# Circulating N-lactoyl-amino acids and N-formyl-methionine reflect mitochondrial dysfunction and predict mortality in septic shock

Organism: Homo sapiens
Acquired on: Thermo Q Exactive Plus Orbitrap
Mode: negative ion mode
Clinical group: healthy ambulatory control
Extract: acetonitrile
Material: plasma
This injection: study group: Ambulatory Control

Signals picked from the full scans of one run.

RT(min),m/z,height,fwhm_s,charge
3.75,180.034,1.6e5,5,-
3.75,252.080,1.6e5,4,-
3.75,195.033,1.5e5,4,-
3.75,233.045,1.5e5,14,-
3.75,253.043,1.4e5,5,-
3.75,112.040,1.4e5,19,-
3.75,288.010,1.1e5,5,-
3.75,328.998,1.1e5,10,-
3.75,92.975,1.1e5,30,-
3.75,269.212,9.8e4,21,-
3.75,509.239,9.6e4,10,-
3.75,110.025,9.3e4,28,-
3.75,250.025,9.2e4,5,-
3.75,122.025,9.0e4,34,-
3.75,123.020,8.9e4,14,-
3.75,284.991,8.7e4,5,-
3.75,328.002,7.5e4,6,-
3.75,185.082,6.7e4,25,-
3.75,306.021,6.6e4,7,-
3.75,170.046,6.5e4,9,-
3.75,155.046,5.5e4,17,-
3.75,141.031,5.2e4,29,-
3.75,141.056,5.1e4,10,-
3.75,297.244,5.0e4,20,-
3.75,94.039,4.6e4,9,-
3.75,139.051,4.5e4,25,-
3.75,140.035,4.1e4,15,-
3.75,303.233,4.0e4,15,-
3.75,269.249,4.0e4,15,-
3.75,499.656,4.0e4,20,-
3.75,241.218,3.8e4,27,-
3.75,125.900,3.7e4,9,-
3.75,271.228,3.7e4,19,-
3.75,152.035,3.5e4,14,-
3.75,172.098,3.4e4,14,-
3.75,97.030,3.1e4,19,-
3.75,154.026,3.1e4,12,-
3.77,115.040,5.2e5,14,-
3.77,158.046,1.6e5,6,-
3.77,278.938,1.4e5,25,1
